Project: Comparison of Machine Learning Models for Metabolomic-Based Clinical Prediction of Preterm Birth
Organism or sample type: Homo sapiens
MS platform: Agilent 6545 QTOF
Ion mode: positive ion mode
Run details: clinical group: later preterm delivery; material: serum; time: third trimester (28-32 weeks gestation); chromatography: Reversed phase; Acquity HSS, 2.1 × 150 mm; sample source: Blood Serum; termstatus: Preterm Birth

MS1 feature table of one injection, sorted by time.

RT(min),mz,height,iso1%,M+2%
8.20,488.267,7.2e2,-,-
8.20,183.069,7.1e2,-,-
8.21,414.298,2.8e3,30,-
8.21,353.156,2.1e3,18,-
8.21,265.149,1.8e3,28,-
8.21,140.068,1.6e3,-,-
8.21,129.561,9.0e2,-,-
8.21,494.283,6.4e2,-,-
8.21,608.874,6.2e2,-,-
8.21,192.138,6.0e2,-,-
8.22,179.143,2.1e3,22,-
8.22,265.175,1.2e3,-,-
8.22,347.265,6.5e2,-,-
8.22,219.135,1.6e3,-,-
8.22,421.181,5.6e2,-,-
8.23,608.372,9.0e2,-,-
8.23,437.177,3.1e3,17,-
8.24,233.151,1.4e3,-,-
8.24,586.359,1.1e3,63,-
8.25,343.207,1.4e3,-,-
8.25,253.141,8.3e2,-,-
8.25,349.161,7.3e2,-,-
8.25,275.123,6.1e2,-,-
8.26,387.179,1.7e3,28,-
8.26,176.143,1.1e3,-,-
8.26,240.120,7.6e2,-,-
8.26,404.205,1.2e3,-,-
8.27,564.346,1.3e3,59,-
8.27,425.134,1.2e3,-,-
8.27,321.130,6.0e2,-,-
8.28,84.960,2.4e3,-,-
8.28,316.187,8.1e2,-,-
8.28,189.091,8.6e2,-,-
8.29,351.215,4.3e3,-,-
8.29,291.205,5.8e2,-,-
8.30,262.177,2.4e3,-,-
8.30,295.150,1.2e3,-,-
8.30,520.822,9.9e2,39,-
8.30,303.215,7.9e2,-,-
8.30,374.226,6.6e2,-,-
8.30,259.129,1.9e3,17,-
8.30,542.333,1.4e3,56,-
8.30,285.205,8.7e2,-,-
8.31,335.182,2.3e3,-,-
8.31,396.239,6.4e2,-,-
8.31,498.307,1.7e3,15,-
8.33,186.956,1.6e3,-,-
8.33,280.188,7.9e2,-,-
8.34,520.320,1.6e3,-,-
8.34,498.809,8.3e2,-,-
8.34,112.956,6.6e2,-,-
8.34,126.074,6.7e2,-,-
8.35,198.185,2.3e3,13,-
8.36,437.177,2.0e3,23,-
8.36,393.187,2.0e3,-,-
8.36,476.294,1.5e3,44,-
8.36,681.436,7.6e2,-,-
8.37,235.130,7.9e2,-,-
8.38,637.409,1.3e3,31,-
8.38,233.590,1.1e3,39,-
8.38,279.192,1.0e3,-,-
8.38,452.187,6.5e2,-,-
8.38,232.590,6.1e2,-,-
8.39,224.603,2.9e3,30,-
8.39,407.181,2.3e3,18,-
8.39,476.185,2.0e3,21,-
8.39,453.178,2.0e3,24,-
8.39,593.385,1.6e3,-,-
8.39,388.199,1.6e3,46,-
8.39,459.195,1.2e3,29,-
8.39,175.111,7.5e2,-,-
8.39,221.117,1.4e3,-,-
8.39,333.166,1.2e3,-,-
8.39,470.168,1.0e3,-,-
8.39,291.155,6.1e2,-,-
8.40,414.298,1.5e3,29,-
8.40,432.308,1.1e3,29,-
8.40,381.150,9.3e2,-,-
8.40,374.162,5.9e2,-,-
8.40,450.320,3.9e3,23,-
8.40,277.178,3.1e3,16,-
8.40,454.281,1.1e3,-,-
8.40,178.580,8.8e2,-,-
8.40,339.153,8.4e2,-,-
8.40,244.637,7.9e2,-,-
8.40,262.143,7.9e2,-,-
8.41,315.134,2.7e3,31,-
8.41,121.028,1.8e3,-,-
8.41,233.011,8.6e2,-,-
8.42,181.038,1.0e3,27,-
8.42,204.980,7.1e2,-,-
8.42,92.026,5.7e2,-,-
8.43,242.069,4.2e3,28,-
8.43,137.523,2.9e3,-,-
8.43,93.989,1.9e3,-,-
8.43,172.052,1.6e3,32,-
8.43,269.171,1.3e3,-,-
8.43,340.022,9.8e2,-,-
8.43,123.507,7.5e2,-,-
8.43,353.113,6.9e2,-,-
8.43,313.065,6.0e2,-,-
8.43,299.182,2.5e3,14,-
8.43,114.502,2.4e3,-,-
8.43,324.037,1.5e3,-,-
8.43,159.525,6.8e2,-,-
8.43,160.525,6.1e2,-,-
8.44,549.359,2.5e3,-,-
8.44,275.161,1.7e3,-,-
8.44,179.107,7.4e2,-,-
8.44,360.177,1.4e3,-,-
8.45,379.207,1.6e3,26,-
8.45,550.362,7.0e2,-,-
8.46,505.333,3.0e3,-,-
8.46,251.126,5.6e2,-,-
8.46,255.158,9.5e2,-,-
8.47,432.268,1.0e3,37,-
8.47,439.228,5.9e2,-,-
8.47,173.078,7.6e2,-,-
8.47,157.549,6.6e2,-,-
8.48,313.176,5.7e2,-,-
8.49,217.106,6.5e2,-,-
8.49,272.293,5.7e2,-,-
8.49,506.335,6.9e2,-,-
8.50,337.161,1.1e3,-,-
8.51,319.150,7.8e2,-,-
8.53,332.315,9.3e2,-,-
8.53,462.310,7.9e2,-,-
8.54,209.153,3.0e3,16,-
8.54,231.135,1.8e3,-,-
8.54,142.976,1.4e3,-,-
8.54,213.095,1.2e3,23,-
8.55,461.307,3.6e3,-,-
8.55,122.096,2.2e3,-,-
8.55,121.089,2.3e3,-,-
8.55,306.203,1.1e3,-,-
8.56,269.208,7.2e2,-,-
8.56,297.177,1.5e3,-,-
8.56,615.380,8.4e2,-,-
8.58,221.151,1.6e3,-,-
8.58,303.155,8.1e2,-,-
8.59,321.166,2.4e3,16,-
8.59,415.210,1.2e3,-,-
8.59,186.185,7.2e2,-,-
8.59,615.882,5.9e2,-,-
8.60,128.951,2.1e3,-,-
8.60,335.181,1.4e3,26,-
8.60,315.155,8.4e2,-,-
8.60,417.280,3.6e3,19,-
8.60,339.176,2.2e3,18,-
8.60,453.166,8.5e2,-,-
8.61,207.136,6.4e2,-,-
8.62,469.286,7.4e2,-,-
8.62,195.583,1.4e3,20,-
8.62,593.868,6.2e2,48,-
8.63,355.147,6.4e2,-,-
8.64,571.354,1.1e3,56,-
8.64,305.171,8.2e2,-,-
8.65,332.314,1.0e3,-,-
8.65,445.198,6.6e2,-,-
8.65,447.273,9.7e2,-,-
8.66,251.163,2.3e3,-,-
8.66,350.986,1.7e3,-,-
8.66,135.080,7.6e2,-,-
8.66,352.983,6.1e2,-,-
8.66,119.086,6.1e2,-,-
8.66,98.984,5.8e2,-,-
8.66,327.007,5.8e2,-,-
8.66,317.134,1.8e3,20,-
8.66,348.988,1.6e3,-,-
8.66,289.176,8.0e2,-,-
8.66,523.300,7.5e2,-,-
8.67,239.124,1.5e3,-,-
8.67,373.254,1.6e3,-,-
8.67,235.166,1.3e3,-,-
8.67,491.298,7.1e2,-,-
8.68,165.572,7.6e2,-,-
8.68,407.202,6.2e2,-,-
8.68,258.278,7.1e2,-,-
8.69,269.171,3.5e3,11,-
8.70,549.843,7.3e2,-,-
8.70,345.202,1.3e3,-,-
8.70,184.590,1.2e3,29,-
8.70,271.189,1.1e3,-,-
8.70,255.194,6.1e2,-,-
8.71,257.174,1.4e3,-,-
8.71,164.077,1.2e3,-,-
8.71,316.187,6.5e2,-,-
8.71,327.155,6.0e2,-,-
8.72,343.246,3.3e3,23,-
8.72,527.830,7.2e2,-,-
8.72,361.257,3.0e3,24,-
8.73,200.106,1.8e3,23,-
8.73,277.140,1.3e3,-,-
8.74,265.140,2.1e3,-,-
8.74,363.176,1.2e3,-,-
8.74,293.135,1.2e3,-,-
8.74,324.216,6.2e2,-,-
8.75,425.260,1.3e3,41,-
8.75,179.107,6.1e2,-,-
8.76,195.583,3.0e3,22,-
8.76,527.328,1.0e3,-,-
8.76,355.147,7.6e2,-,-
8.78,403.247,1.4e3,-,-
8.78,381.234,1.3e3,-,-
8.79,329.228,3.8e3,-,-
8.79,505.315,1.0e3,53,-
8.79,217.120,5.9e2,-,-
8.80,739.479,7.2e2,-,-
8.80,221.117,7.4e2,-,-
8.80,323.181,6.1e2,-,-
8.81,468.306,8.6e2,-,-
8.81,330.232,6.9e2,-,-
8.81,398.240,4.2e3,21,-
8.81,386.252,2.1e3,18,-
8.81,351.215,1.6e3,26,-
8.81,369.226,1.4e3,26,-
8.81,295.152,1.2e3,-,-
8.81,381.735,5.9e2,-,-
8.82,407.181,1.4e3,26,-
8.82,313.164,1.4e3,-,-
8.82,335.145,1.1e3,-,-
8.82,224.603,9.7e2,-,-
8.82,351.110,8.4e2,-,-
8.82,195.137,6.7e2,-,-
8.82,283.129,5.8e2,-,-
8.83,412.320,3.1e3,29,-
8.83,163.585,1.5e3,-,-
8.84,777.393,1.6e3,41,-
8.84,415.209,1.2e3,25,-
8.84,279.156,1.2e3,-,-
8.84,453.173,6.9e2,-,-
8.84,331.141,6.5e2,-,-
8.85,695.453,1.4e3,-,-
8.85,483.302,8.6e2,-,-
8.85,823.376,6.4e2,44,-
8.86,233.586,1.8e3,25,-
8.86,254.100,9.3e2,33,-
8.86,160.562,2.2e3,16,-
8.86,339.213,8.3e2,-,-
8.86,172.170,7.8e2,-,-
8.87,181.075,9.2e2,-,-
8.87,234.148,6.1e2,-,-
8.89,651.427,2.2e3,32,-
8.91,274.179,7.6e2,-,-
8.91,461.288,7.2e2,-,-
8.92,542.332,6.7e2,-,-
8.92,644.401,6.2e2,-,-
8.92,449.213,3.4e3,20,-
8.92,157.083,1.3e3,-,-
8.93,319.187,2.5e3,20,-
8.93,296.161,1.6e3,31,-
8.93,316.187,1.5e3,-,-
8.93,317.171,1.1e3,-,-
8.93,608.404,8.1e2,-,-
8.93,247.166,2.3e3,14,-
8.93,380.254,7.3e2,-,-
8.93,267.156,6.3e2,-,-
8.93,318.189,5.8e2,-,-
8.94,285.106,2.2e3,-,-
8.94,359.218,2.1e3,22,-
8.94,335.182,1.5e3,22,-
8.94,251.197,1.2e3,-,-
8.94,501.176,8.7e2,-,-
8.94,243.090,7.5e2,-,-
8.94,281.171,6.0e2,-,-
8.94,306.205,5.8e2,-,-
8.94,140.068,1.7e3,-,-
8.94,203.102,1.4e3,-,-
8.94,244.128,1.3e3,-,-
8.94,327.192,1.1e3,22,-
8.94,283.151,7.5e2,-,-
8.94,351.176,6.8e2,-,-
8.94,289.137,6.2e2,-,-
8.95,411.205,3.0e3,17,-
8.95,299.080,2.3e3,18,-
8.95,353.132,2.2e3,20,-
8.95,238.110,1.8e3,-,-
8.95,197.085,1.5e3,-,-
8.95,297.109,1.2e3,-,-
8.95,226.950,1.1e3,-,-
8.95,345.202,7.8e2,-,-
8.96,607.401,2.8e3,-,-
8.96,278.208,2.7e3,-,-
8.96,271.085,1.7e3,-,-
8.96,341.156,1.2e3,-,-
8.96,90.977,9.7e2,-,-
8.96,299.104,7.4e2,-,-
8.96,396.240,6.5e2,-,-
8.96,241.177,3.4e3,15,-
8.96,497.271,1.8e3,26,-
8.96,357.202,9.6e2,-,-
8.96,284.116,7.1e2,-,-
8.97,297.145,2.1e3,20,-
8.97,622.387,7.7e2,-,-
8.97,319.150,6.5e2,-,-
8.97,249.181,5.9e2,-,-
8.97,465.208,8.0e2,-,-
8.98,209.190,2.0e3,18,-
8.98,520.320,1.0e3,-,-
8.98,191.179,1.0e3,-,-
8.99,247.596,7.6e2,-,-
9.00,119.085,2.4e3,-,-
9.00,469.310,1.4e3,-,-
9.00,135.080,7.0e2,-,-
9.00,846.439,6.4e2,57,-
9.00,91.054,6.0e2,-,-
9.00,281.137,8.5e2,-,-
9.01,227.083,2.4e3,21,-
9.01,253.631,2.1e3,37,-
9.01,234.148,1.3e3,-,-
9.01,363.176,5.6e2,-,-
9.02,563.375,3.7e3,27,-
9.02,490.289,2.6e3,26,-
9.02,498.307,1.4e3,-,-
9.03,285.203,8.5e2,-,-
9.03,187.585,7.3e2,-,-
9.03,805.411,1.5e3,40,-
9.03,295.188,8.4e2,-,-
9.03,70.493,6.7e2,-,-
9.04,600.375,8.0e2,-,-
9.04,498.809,8.0e2,-,-
9.04,476.294,1.8e3,-,-
9.04,310.234,6.1e2,-,-
9.05,186.185,1.4e3,-,-
9.05,369.225,9.8e2,-,-
9.07,239.161,1.6e3,-,-
9.07,212.201,1.0e3,-,-
9.08,247.166,2.7e3,16,-
9.08,476.796,8.9e2,37,-
9.08,578.361,8.2e2,63,-
9.08,473.816,5.9e2,-,-
9.08,121.089,1.8e3,-,-
9.08,359.218,1.1e3,-,-
9.08,224.143,9.8e2,-,-
9.09,122.096,2.1e3,-,-
9.09,191.162,1.1e3,-,-
9.09,134.096,7.6e2,-,-
9.09,514.393,6.0e2,-,-
9.10,556.349,7.4e2,-,-
9.10,279.192,1.2e3,-,-
9.10,454.783,1.0e3,-,-
9.12,269.077,1.7e3,-,-
9.12,409.182,7.0e2,-,-
9.12,519.348,3.9e3,27,-
9.12,454.281,2.3e3,-,-
9.13,307.223,1.3e3,-,-
9.13,335.218,6.3e2,-,-
9.13,274.179,2.6e3,16,-
9.13,197.593,6.6e2,-,-
9.14,276.195,1.1e3,-,-
9.15,451.803,7.7e2,-,-
9.15,494.322,1.1e3,30,-
9.16,518.322,2.5e3,-,-
9.16,278.638,1.0e3,-,-
9.16,540.305,9.7e2,-,-
9.17,432.268,2.6e3,43,-
9.18,425.212,7.9e2,-,-
9.18,275.160,5.6e2,-,-
9.19,327.212,5.8e2,-,-
9.20,534.335,7.6e2,54,-
9.20,429.790,7.3e2,-,-
9.20,564.304,6.1e2,-,-
9.20,475.323,3.9e3,22,-
9.20,542.323,2.2e3,24,-
9.20,290.638,8.3e2,-,-
9.20,407.777,7.3e2,-,-
9.21,365.170,1.6e3,24,-
9.21,495.189,1.3e3,-,-
9.21,410.757,1.2e3,-,-
9.21,615.380,6.4e2,67,-
9.23,410.255,3.0e3,14,-
9.23,242.117,1.2e3,-,-
9.23,445.278,7.6e2,-,-
9.23,235.166,9.6e2,-,-
9.23,797.521,7.5e2,-,-
9.24,293.207,2.5e3,19,-
9.24,319.187,1.9e3,27,-
9.24,191.179,7.1e2,-,-
9.24,593.367,8.6e2,-,-
9.26,311.218,4.5e3,18,-
9.26,251.161,8.5e2,-,-
9.26,397.254,2.0e3,21,21
9.27,753.495,1.4e3,-,-
9.28,388.242,2.4e3,20,-
9.28,439.228,1.8e3,-,-
9.28,186.185,9.8e2,-,-
9.29,227.200,2.9e3,16,-
9.29,512.323,5.9e2,-,-
9.29,310.200,8.6e2,-,-
9.29,381.259,7.9e2,-,-
9.30,305.207,1.4e3,23,-
9.30,295.189,9.5e2,-,-
9.30,111.116,7.4e2,-,-
9.30,148.580,6.0e2,-,-
9.31,279.098,4.5e3,14,-
9.31,571.354,1.2e3,58,-
9.31,388.744,9.6e2,-,-
9.31,277.140,7.5e2,-,-
9.31,199.169,6.9e2,-,-
9.31,351.155,5.6e2,-,-
